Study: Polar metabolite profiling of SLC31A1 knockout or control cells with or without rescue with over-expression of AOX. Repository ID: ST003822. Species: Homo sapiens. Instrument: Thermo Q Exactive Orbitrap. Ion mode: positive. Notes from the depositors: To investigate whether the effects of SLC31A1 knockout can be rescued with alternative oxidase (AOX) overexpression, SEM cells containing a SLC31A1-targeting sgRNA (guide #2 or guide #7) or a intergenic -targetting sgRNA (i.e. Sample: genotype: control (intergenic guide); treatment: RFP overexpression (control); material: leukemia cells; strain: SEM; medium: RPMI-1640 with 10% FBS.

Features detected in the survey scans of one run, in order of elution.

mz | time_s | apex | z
79.990 | 1105 | 3.5e4 | -
414.845 | 1105 | 3.4e4 | -
315.174 | 1105 | 2.7e4 | -
434.829 | 1107 | 3.1e5 | -
144.921 | 1107 | 3.0e5 | -
518.786 | 1107 | 2.7e5 | -
128.950 | 1107 | 2.2e5 | -
518.812 | 1107 | 2.2e5 | -
144.934 | 1107 | 2.1e5 | -
123.055 | 1107 | 1.9e5 | -
600.731 | 1107 | 1.7e5 | -
686.770 | 1107 | 1.5e5 | -
624.771 | 1107 | 1.4e5 | -
562.774 | 1107 | 1.2e5 | -
144.936 | 1107 | 1.1e5 | -
480.791 | 1107 | 8.1e4 | -
160.893 | 1107 | 7.8e4 | -
786.726 | 1107 | 7.8e4 | -
746.712 | 1107 | 6.2e4 | -
560.827 | 1107 | 5.2e4 | -
586.755 | 1107 | 5.2e4 | -
330.863 | 1107 | 5.1e4 | -
830.693 | 1107 | 4.9e4 | -
852.671 | 1107 | 4.8e4 | -
135.102 | 1107 | 4.5e4 | -
520.784 | 1107 | 4.4e4 | -
500.869 | 1107 | 4.2e4 | -
730.708 | 1107 | 2.6e4 | -
496.830 | 1108 | 2.8e5 | -
412.847 | 1108 | 2.4e5 | -
144.923 | 1108 | 2.4e5 | -
664.793 | 1108 | 2.3e5 | -
580.811 | 1108 | 2.1e5 | -
602.794 | 1108 | 1.7e5 | -
540.795 | 1108 | 1.6e5 | -
534.761 | 1108 | 1.4e5 | -
144.880 | 1108 | 1.2e5 | -
618.764 | 1108 | 1.1e5 | -
764.743 | 1108 | 9.7e4 | -
578.749 | 1108 | 9.4e4 | -
496.766 | 1108 | 8.6e4 | -
724.728 | 1108 | 8.2e4 | -
662.730 | 1108 | 7.6e4 | -
684.708 | 1108 | 6.3e4 | -
226.911 | 1108 | 5.1e4 | -
742.765 | 1108 | 4.7e4 | -
436.827 | 1108 | 4.0e4 | -
144.938 | 1108 | 3.2e4 | -
558.828 | 1110 | 2.3e5 | -
284.876 | 1110 | 1.5e5 | -
596.785 | 1110 | 1.3e5 | -
702.745 | 1110 | 1.2e5 | -
329.004 | 1110 | 1.1e5 | -
556.765 | 1110 | 1.1e5 | -
167.082 | 1110 | 9.3e4 | -
802.701 | 1110 | 7.1e4 | -
166.097 | 1110 | 6.3e4 | -
122.946 | 1110 | 6.3e4 | -
150.027 | 1110 | 5.6e4 | -
740.702 | 1110 | 5.5e4 | -
399.249 | 1110 | 5.3e4 | -
474.848 | 1110 | 5.2e4 | -
452.814 | 1110 | 5.1e4 | -
160.846 | 1110 | 5.0e4 | -
186.924 | 1110 | 4.3e4 | -
948.680 | 1110 | 4.2e4 | -
542.794 | 1110 | 4.0e4 | -
166.090 | 1110 | 3.5e4 | -
986.636 | 1110 | 3.4e4 | -
479.796 | 1110 | 2.8e4 | -
394.851 | 1110 | 2.7e4 | -
328.865 | 1111 | 3.2e5 | -
202.892 | 1111 | 3.1e5 | -
244.883 | 1111 | 2.5e5 | -
512.804 | 1111 | 1.5e5 | -
240.886 | 1111 | 1.5e5 | -
390.801 | 1111 | 1.4e5 | -
344.839 | 1111 | 1.4e5 | -
680.762 | 1111 | 1.2e5 | -
228.196 | 1111 | 1.1e5 | -
640.747 | 1111 | 9.7e4 | -
430.793 | 1111 | 9.1e4 | -
300.811 | 1111 | 8.8e4 | -
528.779 | 1111 | 7.8e4 | -
160.907 | 1111 | 7.7e4 | -
306.882 | 1111 | 7.0e4 | -
138.919 | 1111 | 6.7e4 | -
406.774 | 1111 | 6.0e4 | -
512.739 | 1111 | 4.7e4 | -
246.882 | 1111 | 4.5e4 | -
444.794 | 1111 | 4.4e4 | -
824.684 | 1111 | 4.1e4 | -
346.837 | 1111 | 3.8e4 | -
628.729 | 1111 | 3.7e4 | -
808.710 | 1111 | 3.7e4 | -
313.143 | 1111 | 3.6e4 | -
474.783 | 1111 | 3.6e4 | -
618.700 | 1111 | 2.9e4 | -
494.767 | 1113 | 3.2e5 | -
80.954 | 1113 | 2.6e5 | -
96.928 | 1113 | 2.3e5 | -
428.820 | 1113 | 1.6e5 | -
574.803 | 1113 | 1.5e5 | -
260.857 | 1113 | 1.3e5 | -
164.898 | 1113 | 8.9e4 | -
634.739 | 1113 | 7.4e4 | -
488.760 | 1113 | 7.1e4 | -
222.917 | 1113 | 5.5e4 | -
848.724 | 1113 | 5.2e4 | -
296.130 | 1113 | 4.7e4 | -
572.740 | 1113 | 4.1e4 | -
712.710 | 1113 | 4.1e4 | -
741.734 | 1113 | 4.1e4 | -
700.681 | 1113 | 3.8e4 | -
420.750 | 1113 | 3.7e4 | -
490.822 | 1113 | 3.1e4 | -
528.714 | 1113 | 2.7e4 | -
298.813 | 1114 | 2.9e5 | -
366.820 | 1114 | 2.8e5 | -
338.805 | 1114 | 2.5e5 | -
404.776 | 1114 | 1.8e5 | -
444.769 | 1114 | 1.7e5 | -
510.741 | 1114 | 1.7e5 | -
450.803 | 1114 | 1.6e5 | -
472.785 | 1114 | 1.5e5 | -
534.786 | 1114 | 1.3e5 | -
160.894 | 1114 | 1.2e5 | -
160.908 | 1114 | 1.2e5 | -
616.701 | 1114 | 1.0e5 | -
218.866 | 1114 | 8.7e4 | -
382.795 | 1114 | 8.6e4 | -
696.736 | 1114 | 8.1e4 | -
612.755 | 1114 | 7.3e4 | -
466.777 | 1114 | 7.0e4 | -
550.736 | 1114 | 6.7e4 | -
594.723 | 1114 | 6.5e4 | -
340.803 | 1114 | 6.5e4 | -
678.699 | 1114 | 6.0e4 | -
160.955 | 1114 | 5.7e4 | -
460.743 | 1114 | 5.1e4 | -
722.665 | 1114 | 4.7e4 | -
970.663 | 1114 | 4.5e4 | -
262.856 | 1114 | 4.3e4 | -
514.803 | 1114 | 4.2e4 | -
864.699 | 1114 | 4.2e4 | -
886.682 | 1114 | 3.9e4 | -
322.857 | 1114 | 3.9e4 | -
775.733 | 1114 | 3.5e4 | -
868.646 | 1114 | 3.4e4 | -
744.738 | 1114 | 3.3e4 | -
536.785 | 1114 | 3.1e4 | -
694.674 | 1114 | 3.0e4 | -
430.819 | 1114 | 3.0e4 | -
846.662 | 1114 | 2.7e4 | -
758.733 | 1114 | 2.6e4 | -
196.938 | 1116 | 1.0e5 | -
718.720 | 1116 | 8.3e4 | -
590.777 | 1116 | 8.3e4 | -
368.818 | 1116 | 7.5e4 | -
156.945 | 1116 | 7.0e4 | -
550.760 | 1116 | 6.7e4 | -
526.716 | 1116 | 5.7e4 | -
656.721 | 1116 | 5.0e4 | -
160.911 | 1116 | 5.0e4 | -
632.675 | 1116 | 5.0e4 | -
212.912 | 1116 | 4.9e4 | -
180.872 | 1116 | 4.2e4 | -
818.676 | 1116 | 3.7e4 | -
192.138 | 1116 | 3.5e4 | -
699.739 | 1116 | 3.2e4 | -
360.813 | 1116 | 3.0e4 | -
738.640 | 1116 | 3.0e4 | -
286.835 | 1116 | 2.8e4 | -
756.671 | 1116 | 2.6e4 | -
104.071 | 1117 | 8.0e4 | -
446.767 | 1117 | 4.9e4 | -
238.891 | 1117 | 4.0e4 | -
576.801 | 1117 | 3.9e4 | -
452.801 | 1117 | 3.8e4 | -
734.694 | 1117 | 3.7e4 | -
498.829 | 1117 | 3.5e4 | -
120.066 | 1117 | 3.4e4 | -
566.705 | 1117 | 3.2e4 | -
152.071 | 1117 | 3.1e4 | -
190.050 | 1119 | 6.2e4 | -
167.107 | 1119 | 3.4e4 | -
144.883 | 1121 | 6.2e4 | -
157.134 | 1121 | 4.7e4 | -
128.916 | 1121 | 4.7e4 | -
250.051 | 1121 | 3.5e4 | -
160.097 | 1121 | 2.7e4 | -
159.186 | 1124 | 3.7e4 | -
153.091 | 1124 | 2.8e4 | -
294.227 | 1125 | 2.8e4 | -
916.739 | 1128 | 3.9e4 | -
172.116 | 1131 | 2.7e4 | -
808.709 | 1133 | 3.6e4 | -
842.705 | 1133 | 3.0e4 | -
155.107 | 1133 | 2.7e4 | -
341.884 | 1133 | 2.6e4 | -
